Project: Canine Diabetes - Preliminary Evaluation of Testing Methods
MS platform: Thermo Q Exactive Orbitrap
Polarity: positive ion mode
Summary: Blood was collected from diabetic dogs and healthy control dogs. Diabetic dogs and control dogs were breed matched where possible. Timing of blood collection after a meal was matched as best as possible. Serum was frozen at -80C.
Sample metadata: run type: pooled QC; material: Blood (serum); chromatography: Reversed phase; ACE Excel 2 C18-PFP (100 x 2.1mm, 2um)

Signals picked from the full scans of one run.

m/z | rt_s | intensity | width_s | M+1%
91.5045 | 643 | 2.7e5 | 6 | -
90.5067 | 643 | 7.0e5 | 2 | -
102.0065 | 643 | 3.1e5 | 9 | -
84.9594 | 643 | 1.2e5 | 49 | -
83.5168 | 644 | 2.2e5 | 8 | -
82.0221 | 644 | 5.9e5 | 4 | -
89.0081 | 644 | 1.8e5 | 3 | -
90.5067 | 645 | 6.0e5 | 1 | -
89.0080 | 645 | 1.7e5 | 2 | -
99.0137 | 645 | 1.5e5 | 1 | -
73.5316 | 645 | 1.3e5 | 3 | -
84.0637 | 646 | 2.9e5 | 3 | -
90.5067 | 646 | 6.9e5 | 2 | -
95.0438 | 647 | 3.1e5 | 3 | -
99.0138 | 647 | 1.6e5 | 9 | -
73.5316 | 647 | 1.4e5 | 1 | -
102.0066 | 648 | 2.7e5 | 2 | -
82.5371 | 648 | 2.9e5 | 6 | -
193.9732 | 648 | 2.1e5 | 140 | -
89.0081 | 648 | 1.9e5 | 3 | -
102.0067 | 649 | 2.7e5 | 1 | -
82.0220 | 649 | 5.6e5 | 2 | -
73.5316 | 649 | 1.5e5 | 5 | -
90.5067 | 650 | 6.9e5 | 4 | -
95.0438 | 650 | 2.8e5 | 1 | -
82.5371 | 650 | 2.9e5 | 5 | -
82.0221 | 651 | 5.6e5 | 3 | -
95.0438 | 651 | 2.6e5 | 4 | -
427.2656 | 651 | 1.2e5 | 3 | -
106.0411 | 652 | 2.8e5 | 3 | -
149.0510 | 652 | 1.0e5 | 2 | -
136.0616 | 652 | 2.5e5 | 2 | -
115.0463 | 652 | 1.6e5 | 2 | -
261.0862 | 652 | 1.5e5 | 2 | -
211.1688 | 652 | 1.0e5 | 4 | -
139.0792 | 652 | 1.0e5 | 2 | -
89.5066 | 653 | 7.4e5 | 1 | -
86.0963 | 653 | 6.7e5 | 2 | 6
215.5779 | 653 | 5.8e5 | 2 | 19
199.1072 | 653 | 5.7e5 | 2 | 12
147.5694 | 653 | 5.5e5 | 3 | -
84.0637 | 653 | 4.9e5 | 10 | -
276.1174 | 653 | 4.4e5 | 2 | 10
507.2643 | 653 | 3.8e5 | 1 | 29
352.1534 | 653 | 3.6e5 | 3 | 21
311.1266 | 653 | 3.2e5 | 2 | 17
296.0910 | 653 | 2.8e5 | 2 | 18
255.0643 | 653 | 2.7e5 | 2 | 7
157.5545 | 653 | 2.6e5 | 2 | -
134.5404 | 653 | 2.1e5 | 3 | 18
317.1487 | 653 | 1.9e5 | 2 | 18
370.1262 | 653 | 1.5e5 | 2 | -
357.1320 | 653 | 1.1e5 | 3 | -
127.0563 | 653 | 3.6e5 | 3 | -
243.6092 | 653 | 1.8e5 | 2 | 30
193.5831 | 653 | 1.7e5 | 2 | 22
501.2468 | 653 | 1.3e5 | 2 | 27
171.5883 | 653 | 1.2e5 | 2 | -
98.0964 | 653 | 1.2e5 | 2 | -
127.5709 | 653 | 1.0e5 | 2 | -
89.0080 | 653 | 1.6e5 | 1 | -
155.0536 | 653 | 1.6e5 | 3 | -
118.5658 | 653 | 9.7e4 | 2 | -
202.2159 | 653 | 1.4e5 | 2 | -
90.5067 | 653 | 7.4e5 | 4 | -
82.0220 | 653 | 4.9e5 | 2 | -
467.0939 | 653 | 2.9e5 | 2 | 21
91.5044 | 654 | 3.3e5 | 16 | -
83.5168 | 654 | 1.9e5 | 3 | -
73.5316 | 654 | 1.4e5 | 2 | -
89.0081 | 654 | 1.6e5 | 1 | -
70.0125 | 655 | 6.4e5 | 9 | -
82.0221 | 655 | 4.9e5 | 1 | -
261.1089 | 655 | 3.3e5 | 3 | 16
83.5168 | 655 | 2.0e5 | 5 | -
171.1376 | 655 | 1.1e5 | 5 | -
89.0081 | 655 | 1.8e5 | 1 | -
102.0065 | 655 | 2.8e5 | 13 | -
79.0178 | 656 | 1.6e5 | 9 | -
89.0080 | 656 | 1.7e5 | 2 | -
139.1114 | 656 | 1.4e5 | 6 | -
313.2363 | 657 | 6.1e5 | 2 | 20
348.2733 | 657 | 2.7e5 | 2 | 16
235.1133 | 657 | 1.9e5 | 2 | 26
163.1113 | 657 | 1.1e5 | 3 | -
90.5067 | 657 | 7.5e5 | 1 | -
84.0637 | 657 | 3.6e5 | 3 | -
213.6000 | 657 | 1.3e5 | 2 | 29
82.0221 | 657 | 5.1e5 | 4 | -
99.0137 | 657 | 1.8e5 | 3 | -
82.5371 | 658 | 2.8e5 | 4 | -
73.5316 | 658 | 1.4e5 | 2 | -
387.2730 | 658 | 1.4e5 | 5 | 27
88.0756 | 658 | 2.7e5 | 21 | -
92.5223 | 659 | 3.0e5 | 8 | -
371.2395 | 659 | 1.1e5 | 4 | 13
366.2841 | 659 | 2.1e5 | 4 | -
82.0191 | 659 | 1.0e5 | 2 | -
82.5371 | 660 | 2.8e5 | 1 | -
73.5316 | 660 | 1.4e5 | 1 | -
99.0138 | 660 | 1.5e5 | 3 | -
89.0081 | 660 | 2.2e5 | 3 | -
82.0221 | 660 | 5.3e5 | 2 | -
327.1404 | 660 | 1.1e5 | 3 | -
77.9985 | 660 | 9.8e4 | 18 | -
83.5168 | 660 | 1.9e5 | 2 | -
79.0178 | 660 | 1.6e5 | 5 | -
82.0221 | 661 | 5.8e5 | 4 | -
102.0068 | 661 | 2.8e5 | 4 | -
73.5316 | 662 | 1.4e5 | 3 | -
262.1124 | 662 | 1.0e5 | 3 | -
95.0438 | 662 | 2.5e5 | 9 | -
89.0081 | 662 | 2.0e5 | 3 | -
83.5168 | 662 | 1.9e5 | 2 | -
99.0138 | 662 | 1.5e5 | 17 | -
261.1090 | 662 | 6.6e5 | 3 | -
239.1271 | 662 | 1.6e5 | 3 | 15
163.0387 | 663 | 1.9e5 | 3 | -
222.1189 | 663 | 3.0e5 | 4 | -
73.5316 | 663 | 1.4e5 | 2 | -
195.0646 | 663 | 1.0e5 | 2 | -
192.1378 | 664 | 6.0e5 | 2 | 15
348.2735 | 664 | 3.7e5 | 2 | 17
185.1165 | 664 | 1.8e5 | 3 | -
83.5168 | 664 | 1.7e5 | 2 | -
213.6000 | 664 | 1.6e5 | 2 | 26
327.1404 | 664 | 1.4e5 | 3 | 21
284.9603 | 664 | 1.4e5 | 2 | -
286.9574 | 664 | 1.2e5 | 2 | -
295.2260 | 664 | 5.6e5 | 3 | 23
235.1134 | 664 | 1.8e5 | 2 | 27
70.0125 | 665 | 6.3e5 | 15 | -
177.1635 | 665 | 1.3e5 | 2 | -
405.2837 | 665 | 6.3e5 | 4 | 23
79.0178 | 665 | 1.6e5 | 2 | -
91.5044 | 665 | 3.5e5 | 4 | -
82.5371 | 665 | 2.7e5 | 2 | -
195.1739 | 665 | 2.5e5 | 2 | 18
387.2729 | 665 | 1.5e5 | 4 | 25
199.1689 | 666 | 1.6e5 | 2 | -
73.5316 | 666 | 1.4e5 | 2 | -
82.0221 | 666 | 5.2e5 | 2 | -
616.4623 | 666 | 2.1e5 | 5 | 38
89.0080 | 666 | 2.1e5 | 1 | -
92.5223 | 667 | 3.1e5 | 5 | -
83.5168 | 667 | 2.0e5 | 2 | -
82.0220 | 667 | 5.3e5 | 1 | -
73.5316 | 667 | 1.3e5 | 1 | -
79.0178 | 668 | 1.6e5 | 4 | -
163.1114 | 668 | 2.9e5 | 3 | 15
172.1692 | 668 | 1.2e5 | 2 | -
83.5169 | 668 | 1.8e5 | 2 | -
73.5316 | 668 | 1.3e5 | 1 | -
89.0081 | 669 | 2.4e5 | 2 | -
253.0812 | 669 | 1.9e5 | 2 | -
102.0063 | 669 | 2.9e5 | 8 | -
82.5371 | 669 | 2.9e5 | 3 | -
97.0760 | 669 | 2.3e5 | 127 | -
223.0629 | 669 | 1.1e5 | 3 | -
181.0403 | 669 | 3.1e5 | 3 | -
89.0081 | 669 | 2.1e5 | 1 | -
157.1221 | 670 | 2.3e5 | 6 | -
102.0610 | 670 | 2.7e5 | 19 | -
82.0221 | 670 | 5.0e5 | 4 | -
82.5371 | 670 | 2.5e5 | 3 | -
73.5316 | 670 | 1.4e5 | 2 | -
89.0081 | 670 | 2.4e5 | 2 | -
149.5207 | 670 | 2.1e5 | 2 | -
178.0342 | 671 | 2.3e5 | 2 | -
83.5168 | 671 | 1.9e5 | 3 | -
84.0637 | 672 | 3.9e5 | 14 | 4
79.0178 | 672 | 1.6e5 | 3 | -
155.1063 | 672 | 2.4e5 | 5 | 10
102.0612 | 672 | 2.7e5 | 3 | -
82.0220 | 672 | 4.8e5 | 1 | -
91.5044 | 672 | 4.3e5 | 6 | -
83.5168 | 672 | 2.0e5 | 3 | -
183.1376 | 672 | 1.4e5 | 6 | -
73.5315 | 672 | 1.3e5 | 1 | -
95.0438 | 673 | 2.7e5 | 10 | -
73.5316 | 673 | 1.3e5 | 2 | -
89.0081 | 673 | 2.1e5 | 1 | -
77.9985 | 674 | 1.1e5 | 11 | -
82.0221 | 674 | 5.0e5 | 5 | -
91.5238 | 674 | 1.2e5 | 11 | -
82.5371 | 675 | 2.6e5 | 5 | -
83.5168 | 675 | 1.9e5 | 3 | -
73.5316 | 675 | 1.3e5 | 1 | -
185.1531 | 675 | 1.1e5 | 5 | -
168.0855 | 676 | 1.6e5 | 2 | 28
215.1637 | 676 | 3.8e5 | 3 | -
197.1532 | 676 | 1.9e5 | 3 | 13
89.0081 | 676 | 2.2e5 | 3 | -
79.0178 | 677 | 2.0e5 | 5 | -
102.0066 | 677 | 2.5e5 | 6 | -
178.0342 | 677 | 2.4e5 | 2 | -
73.5316 | 677 | 1.3e5 | 2 | -
230.2014 | 678 | 1.3e5 | 14 | -
149.5207 | 678 | 2.0e5 | 2 | -
89.0081 | 678 | 2.5e5 | 2 | -
